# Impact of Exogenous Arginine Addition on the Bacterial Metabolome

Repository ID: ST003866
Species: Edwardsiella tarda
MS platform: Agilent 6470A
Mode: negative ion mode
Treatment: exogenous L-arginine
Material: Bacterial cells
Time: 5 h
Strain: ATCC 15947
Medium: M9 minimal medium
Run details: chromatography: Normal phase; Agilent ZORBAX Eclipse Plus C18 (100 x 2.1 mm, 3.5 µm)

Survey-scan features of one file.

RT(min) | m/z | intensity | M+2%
5.90 | 318.040 | 8.3e5 | -
5.90 | 413.042 | 7.9e5 | -
5.91 | 367.002 | 3.6e6 | -
5.91 | 220.984 | 3.4e6 | -
5.91 | 334.995 | 3.1e6 | -
5.91 | 271.001 | 3.1e6 | -
5.91 | 234.999 | 2.6e6 | -
5.91 | 164.996 | 1.8e6 | -
5.91 | 166.991 | 1.7e6 | -
5.91 | 173.024 | 1.4e6 | -
5.91 | 193.008 | 1.3e6 | -
5.91 | 227.012 | 1.2e6 | -
5.91 | 179.011 | 1.1e6 | -
5.91 | 211.018 | 9.6e5 | -
5.91 | 151.000 | 8.2e5 | -
5.91 | 279.025 | 8.1e5 | -
5.91 | 368.981 | 7.2e5 | -
5.91 | 496.937 | 7.1e5 | -
5.92 | 381.018 | 3.4e6 | -
5.92 | 248.979 | 3.1e6 | -
5.92 | 319.038 | 2.0e6 | -
5.92 | 322.088 | 1.8e6 | -
5.92 | 260.980 | 1.5e6 | -
5.92 | 237.035 | 1.4e6 | -
5.92 | 295.019 | 1.2e6 | -
5.92 | 447.129 | 1.1e6 | -
5.92 | 259.019 | 9.2e5 | -
5.92 | 373.031 | 6.7e5 | -
5.93 | 671.399 | 3.4e6 | -
5.93 | 231.004 | 3.2e6 | -
5.93 | 208.095 | 3.1e6 | -
5.93 | 413.024 | 2.6e6 | -
5.93 | 348.050 | 1.9e6 | -
5.93 | 193.084 | 1.8e6 | -
5.93 | 189.016 | 1.7e6 | -
5.93 | 335.033 | 1.7e6 | -
5.93 | 395.034 | 1.6e6 | -
5.93 | 339.103 | 1.5e6 | -
5.93 | 307.077 | 1.4e6 | -
5.93 | 428.205 | 1.3e6 | -
5.93 | 411.190 | 1.2e6 | -
5.93 | 235.019 | 9.6e5 | -
5.93 | 181.007 | 7.9e5 | -
5.93 | 291.026 | 7.4e5 | -
5.93 | 132.941 | 7.1e5 | -
5.93 | 296.980 | 6.8e5 | -
5.94 | 379.042 | 2.4e6 | -
5.94 | 197.002 | 2.1e6 | -
5.94 | 322.973 | 1.8e6 | -
5.94 | 314.025 | 1.8e6 | -
5.94 | 224.979 | 7.1e5 | -
5.94 | 201.013 | 6.2e5 | -
5.95 | 331.036 | 1.7e6 | -
5.95 | 183.102 | 1.6e6 | -
5.95 | 227.074 | 1.6e6 | -
5.95 | 137.060 | 1.5e6 | -
5.95 | 345.060 | 1.5e6 | -
5.95 | 256.059 | 1.3e6 | -
5.95 | 280.041 | 1.2e6 | -
5.95 | 329.042 | 6.3e5 | -
5.96 | 562.288 | 1.7e6 | -
5.97 | 282.132 | 1.5e6 | -
5.97 | 427.040 | 1.3e6 | -
5.97 | 213.014 | 1.0e6 | -
5.97 | 173.117 | 1.0e6 | -
5.99 | 258.171 | 1.1e6 | -
6.00 | 247.020 | 1.5e6 | -
6.01 | 521.263 | 2.7e6 | -
6.01 | 604.245 | 1.6e6 | -
6.01 | 382.163 | 9.5e5 | -
6.02 | 208.983 | 2.7e6 | -
6.02 | 290.958 | 1.8e6 | -
6.02 | 276.942 | 1.6e6 | -
6.02 | 327.967 | 1.6e6 | -
6.02 | 236.949 | 1.5e6 | -
6.02 | 408.973 | 1.3e6 | -
6.02 | 709.193 | 1.0e6 | -
6.02 | 465.037 | 1.0e6 | -
6.02 | 415.040 | 8.1e5 | -
6.03 | 365.023 | 3.3e6 | -
6.03 | 340.986 | 3.0e6 | -
6.03 | 177.055 | 2.5e6 | -
6.03 | 267.967 | 2.2e6 | -
6.03 | 385.030 | 2.2e6 | -
6.03 | 194.982 | 1.5e6 | -
6.03 | 181.086 | 1.3e6 | -
6.03 | 483.027 | 1.3e6 | -
6.03 | 501.018 | 1.2e6 | -
6.03 | 195.007 | 1.0e6 | -
6.03 | 415.139 | 8.0e5 | -
6.03 | 475.041 | 7.1e5 | -
6.03 | 154.050 | 6.2e5 | -
6.04 | 348.992 | 3.0e6 | -
6.04 | 182.118 | 1.4e6 | -
6.04 | 344.980 | 1.2e6 | -
6.04 | 515.034 | 9.5e5 | -
6.04 | 159.102 | 9.2e5 | -
6.05 | 449.276 | 1.8e6 | -
6.05 | 259.155 | 1.3e6 | -
6.05 | 459.046 | 1.0e6 | -
6.06 | 463.021 | 2.5e6 | -
6.06 | 286.976 | 2.1e6 | -
6.06 | 145.086 | 2.0e6 | -
6.06 | 533.025 | 9.0e5 | -
6.06 | 543.029 | 7.9e5 | -
6.06 | 368.981 | 7.5e5 | -
6.06 | 521.025 | 7.0e5 | -
6.07 | 283.001 | 3.5e6 | -
6.07 | 352.986 | 1.9e6 | -
6.07 | 317.022 | 1.7e6 | -
6.07 | 369.239 | 1.3e6 | -
6.07 | 367.039 | 1.2e6 | -
6.07 | 293.023 | 1.0e6 | -
6.07 | 356.023 | 9.4e5 | -
6.08 | 222.999 | 3.4e6 | -
6.08 | 399.008 | 3.4e6 | -
6.08 | 353.023 | 2.8e6 | -
6.08 | 298.994 | 2.8e6 | -
6.08 | 313.010 | 2.3e6 | -
6.08 | 265.010 | 2.2e6 | -
6.08 | 293.003 | 2.0e6 | -
6.08 | 261.015 | 1.6e6 | -
6.08 | 347.032 | 1.4e6 | -
6.08 | 374.013 | 9.8e5 | -
6.08 | 320.980 | 9.1e5 | -
6.09 | 245.002 | 3.5e6 | -
6.09 | 431.014 | 3.1e6 | -
6.09 | 206.988 | 3.0e6 | -
6.09 | 369.035 | 3.0e6 | -
6.09 | 216.988 | 2.8e6 | -
6.09 | 292.985 | 2.7e6 | -
6.09 | 260.996 | 2.5e6 | -
6.09 | 384.992 | 2.4e6 | -
6.09 | 397.029 | 2.3e6 | -
6.09 | 445.031 | 2.2e6 | -
6.09 | 219.004 | 2.0e6 | -
6.09 | 297.016 | 1.6e6 | -
6.09 | 477.037 | 1.6e6 | -
6.09 | 291.082 | 1.6e6 | -
6.09 | 409.029 | 1.5e6 | -
6.09 | 371.900 | 1.3e6 | -
6.09 | 411.045 | 9.9e5 | -
6.09 | 301.047 | 9.6e5 | -
6.09 | 365.887 | 9.5e5 | -
6.09 | 342.007 | 8.8e5 | -
6.09 | 140.995 | 8.1e5 | -
6.09 | 291.025 | 7.7e5 | -
6.09 | 245.020 | 7.6e5 | -
6.09 | 439.888 | 7.1e5 | -
6.10 | 275.053 | 2.9e6 | -
6.10 | 347.013 | 2.3e6 | -
6.10 | 255.006 | 2.2e6 | -
6.10 | 277.010 | 2.0e6 | -
6.10 | 495.028 | 1.9e6 | -
6.10 | 251.011 | 1.6e6 | -
6.10 | 207.967 | 1.5e6 | -
6.10 | 411.026 | 1.5e6 | -
6.10 | 289.934 | 1.2e6 | -
6.10 | 237.015 | 1.1e6 | -
6.10 | 343.039 | 9.0e5 | -
6.10 | 239.902 | 8.3e5 | -
6.11 | 269.002 | 3.5e6 | -
6.11 | 252.990 | 3.2e6 | -
6.11 | 295.000 | 2.9e6 | -
6.11 | 249.015 | 1.4e6 | -
6.11 | 193.007 | 7.8e5 | -
6.11 | 113.007 | 7.3e5 | -
6.12 | 303.007 | 3.2e6 | -
6.12 | 311.012 | 2.6e6 | -
6.12 | 144.991 | 2.0e6 | -
6.12 | 269.021 | 1.4e6 | -
6.12 | 969.972 | 1.3e6 | -
6.12 | 265.108 | 1.2e6 | -
6.12 | 509.043 | 1.1e6 | -
6.12 | 357.921 | 8.7e5 | -
6.12 | 338.874 | 8.4e5 | -
6.13 | 335.013 | 3.1e6 | -
6.13 | 267.007 | 2.8e6 | -
6.13 | 327.006 | 2.5e6 | -
6.13 | 349.029 | 1.6e6 | -
6.13 | 351.044 | 1.5e6 | -
6.13 | 359.032 | 9.6e5 | -
6.13 | 551.016 | 7.2e5 | -
6.14 | 288.991 | 2.5e6 | -
6.14 | 232.984 | 2.5e6 | -
6.14 | 260.916 | 8.9e5 | -
6.14 | 332.998 | 3.2e6 | -
6.14 | 238.994 | 2.8e6 | -
6.14 | 338.012 | 1.5e6 | -
6.14 | 299.026 | 1.5e6 | -
6.14 | 292.007 | 1.1e6 | -
6.14 | 247.054 | 9.0e5 | -
6.15 | 240.990 | 3.3e6 | -
6.15 | 159.102 | 2.2e6 | -
6.15 | 310.994 | 2.1e6 | -
6.15 | 401.041 | 2.0e6 | -
6.15 | 250.142 | 2.0e6 | -
6.15 | 429.036 | 1.9e6 | -
6.15 | 309.016 | 1.6e6 | -
6.16 | 447.027 | 3.1e6 | -
6.16 | 395.013 | 2.5e6 | -
6.16 | 231.027 | 1.9e6 | -
6.16 | 339.181 | 1.8e6 | -
6.16 | 306.982 | 1.6e6 | -
6.16 | 187.133 | 1.1e6 | -
6.16 | 402.983 | 1.0e6 | -
6.16 | 391.039 | 9.2e5 | -
6.16 | 289.027 | 7.4e5 | -
6.17 | 386.989 | 2.8e6 | -
6.17 | 284.981 | 1.3e6 | -
6.17 | 307.962 | 1.0e6 | -
6.17 | 301.028 | 9.3e5 | -
6.17 | 313.027 | 6.7e5 | -
6.18 | 203.032 | 3.5e6 | -
6.18 | 363.007 | 3.1e6 | -
6.18 | 216.102 | 2.7e6 | -
6.18 | 342.982 | 2.1e6 | -
6.18 | 263.012 | 1.9e6 | -
6.18 | 354.983 | 1.9e6 | -
6.18 | 340.152 | 1.3e6 | -
6.18 | 523.021 | 1.1e6 | -
6.18 | 371.033 | 8.0e5 | -
6.19 | 315.007 | 2.8e6 | -
6.19 | 331.001 | 2.8e6 | -
6.19 | 365.004 | 2.8e6 | -
6.19 | 367.019 | 2.5e6 | -
6.19 | 270.171 | 1.4e6 | -
6.19 | 361.029 | 1.1e6 | -
6.19 | 505.031 | 1.1e6 | -
6.19 | 356.980 | 8.1e5 | -
6.20 | 287.012 | 2.8e6 | -
6.20 | 416.999 | 2.7e6 | -
6.20 | 343.019 | 2.2e6 | -
6.20 | 197.019 | 1.9e6 | -
6.20 | 460.106 | 1.8e6 | -
6.20 | 275.013 | 1.3e6 | -
6.20 | 383.050 | 1.1e6 | -
6.20 | 310.977 | 9.2e5 | -
6.20 | 132.941 | 7.7e5 | -
6.21 | 385.010 | 3.1e6 | -
6.21 | 246.981 | 2.2e6 | -
6.21 | 199.097 | 1.9e6 | -
6.21 | 325.028 | 1.0e6 | -
6.21 | 396.890 | 7.5e5 | -
6.22 | 465.017 | 3.5e6 | -
6.22 | 381.035 | 1.3e6 | -
6.22 | 413.041 | 1.1e6 | -
6.22 | 252.903 | 7.5e5 | -
6.22 | 541.050 | 7.4e5 | -
6.23 | 209.094 | 2.2e6 | -
6.23 | 375.026 | 1.4e6 | -
6.23 | 273.171 | 1.1e6 | -
6.23 | 317.951 | 6.9e5 | -
6.24 | 207.102 | 8.2e5 | -
6.24 | 146.937 | 6.8e5 | -
6.25 | 451.038 | 2.8e6 | -
6.25 | 376.985 | 2.3e6 | -
6.25 | 290.987 | 2.2e6 | -
6.25 | 379.020 | 2.0e6 | -
6.25 | 270.981 | 1.7e6 | -
6.25 | 473.024 | 1.4e6 | -
6.25 | 389.023 | 1.3e6 | -
6.25 | 394.976 | 8.4e5 | -
6.25 | 443.052 | 7.6e5 | -
6.26 | 281.002 | 3.6e6 | -
6.26 | 361.010 | 3.3e6 | -
6.26 | 254.986 | 3.1e6 | -
6.26 | 278.987 | 2.9e6 | -
6.26 | 449.005 | 2.8e6 | -
6.26 | 229.009 | 2.6e6 | -
6.26 | 350.012 | 1.8e6 | -
6.26 | 336.033 | 1.4e6 | -
6.26 | 461.043 | 1.4e6 | -
6.26 | 478.995 | 1.3e6 | -
6.26 | 421.942 | 1.3e6 | -
6.26 | 304.007 | 1.3e6 | -
6.26 | 279.066 | 1.1e6 | -
6.26 | 519.009 | 9.7e5 | -
6.26 | 334.906 | 7.6e5 | -
6.26 | 491.053 | 7.1e5 | -
6.27 | 330.982 | 1.4e6 | -
6.27 | 112.962 | 7.7e5 | -
6.28 | 418.995 | 3.5e6 | -
6.28 | 403.020 | 3.0e6 | -
6.28 | 344.997 | 2.9e6 | -
6.28 | 316.986 | 2.8e6 | -
6.28 | 312.973 | 2.5e6 | -
6.28 | 393.017 | 2.2e6 | -
6.28 | 427.020 | 2.2e6 | -
6.28 | 319.018 | 2.1e6 | -
6.28 | 258.981 | 1.9e6 | -
6.28 | 417.036 | 1.4e6 | -
6.28 | 408.140 | 1.4e6 | -
6.28 | 260.979 | 1.3e6 | -
6.28 | 407.033 | 1.1e6 | -
6.28 | 415.056 | 9.4e5 | -
6.28 | 393.035 | 8.4e5 | -
6.28 | 533.025 | 7.7e5 | -
6.29 | 451.001 | 3.6e6 | -
6.29 | 419.032 | 3.5e6 | -
6.29 | 266.986 | 2.6e6 | -
6.29 | 435.026 | 2.3e6 | -
6.29 | 479.033 | 2.2e6 | -
6.29 | 359.013 | 2.1e6 | -
6.29 | 468.992 | 2.0e6 | -
6.29 | 392.998 | 1.9e6 | -
6.29 | 307.018 | 1.8e6 | -
6.29 | 457.011 | 1.8e6 | -
6.29 | 377.023 | 1.7e6 | -
6.29 | 507.027 | 1.5e6 | -
6.29 | 449.043 | 1.2e6 | -
6.29 | 417.155 | 1.2e6 | -
6.29 | 305.098 | 1.1e6 | -
6.29 | 559.041 | 1.0e6 | -
6.29 | 414.983 | 9.1e5 | -
6.29 | 541.011 | 9.0e5 | -
6.29 | 104.953 | 8.7e5 | -
6.29 | 373.028 | 8.3e5 | -
6.30 | 433.047 | 1.8e6 | -
6.30 | 322.977 | 1.3e6 | -
6.30 | 443.033 | 1.2e6 | -
6.30 | 441.036 | 1.1e6 | -
6.30 | 378.982 | 8.6e5 | -
6.30 | 406.020 | 7.6e5 | -
6.31 | 425.024 | 1.8e6 | -
6.31 | 499.002 | 1.8e6 | -
6.31 | 289.069 | 1.3e6 | -
6.31 | 236.979 | 1.2e6 | -
6.31 | 473.043 | 9.8e5 | -
6.31 | 296.980 | 9.7e5 | -
6.31 | 482.252 | 7.3e5 | -
6.31 | 425.042 | 6.9e5 | -
6.32 | 497.024 | 2.9e6 | -
6.32 | 380.998 | 2.6e6 | -
6.32 | 214.144 | 1.5e6 | -
6.32 | 545.025 | 1.4e6 | -
6.32 | 465.052 | 1.3e6 | -
6.32 | 557.024 | 1.1e6 | -
6.32 | 351.026 | 1.1e6 | -
6.33 | 322.993 | 3.3e6 | -
6.33 | 337.009 | 3.2e6 | -
6.33 | 310.014 | 3.1e6 | -
6.33 | 325.009 | 2.8e6 | -
6.33 | 413.004 | 2.8e6 | -
6.33 | 399.025 | 2.2e6 | -
6.33 | 345.016 | 2.2e6 | -
6.33 | 431.032 | 1.9e6 | -
6.33 | 525.018 | 1.6e6 | -
6.33 | 493.030 | 1.2e6 | -
6.33 | 327.025 | 1.2e6 | -
6.33 | 267.121 | 1.2e6 | -
6.33 | 539.015 | 9.1e5 | -
6.33 | 320.890 | 7.8e5 | -
6.33 | 555.028 | 7.7e5 | -
6.35 | 338.988 | 3.3e6 | -
6.35 | 346.994 | 3.1e6 | -
6.35 | 280.985 | 3.0e6 | -
6.35 | 430.995 | 2.2e6 | -
6.35 | 436.970 | 1.8e6 | -
6.35 | 324.217 | 1.7e6 | -
6.35 | 436.986 | 1.6e6 | -
6.35 | 476.999 | 1.4e6 | -
6.35 | 527.034 | 1.4e6 | -
6.35 | 463.039 | 1.3e6 | -
6.35 | 193.090 | 1.2e6 | -
6.35 | 577.031 | 1.1e6 | -
6.35 | 502.995 | 1.0e6 | -
6.35 | 475.039 | 8.1e5 | -
6.36 | 197.019 | 3.0e6 | -
6.36 | 429.017 | 2.2e6 | -
6.36 | 446.138 | 2.1e6 | -
6.36 | 357.016 | 2.0e6 | -
6.36 | 467.033 | 1.8e6 | -
6.36 | 459.008 | 1.8e6 | -
6.36 | 257.175 | 1.5e6 | -
6.36 | 300.134 | 1.4e6 | -
6.36 | 169.086 | 1.2e6 | -
6.36 | 511.020 | 1.2e6 | -
6.36 | 225.149 | 1.2e6 | -
6.36 | 482.974 | 1.1e6 | -
6.37 | 421.942 | 1.2e6 | -
6.38 | 467.013 | 2.7e6 | -
6.38 | 343.000 | 2.6e6 | -
6.38 | 350.988 | 2.4e6 | -
6.38 | 463.161 | 2.2e6 | -
6.38 | 249.110 | 2.0e6 | -
6.38 | 391.020 | 1.7e6 | -
6.38 | 339.024 | 1.1e6 | -
6.38 | 211.917 | 8.1e5 | -
6.38 | 311.127 | 7.0e5 | -
6.39 | 417.016 | 3.0e6 | -
6.39 | 428.998 | 2.0e6 | -
6.39 | 483.045 | 1.9e6 | -
6.39 | 282.981 | 1.8e6 | -
6.39 | 183.138 | 1.7e6 | -
6.39 | 369.017 | 1.7e6 | -
6.39 | 426.982 | 1.3e6 | -
6.39 | 492.992 | 8.2e5 | -
6.40 | 379.001 | 3.5e6 | -
6.40 | 421.011 | 3.5e6 | -
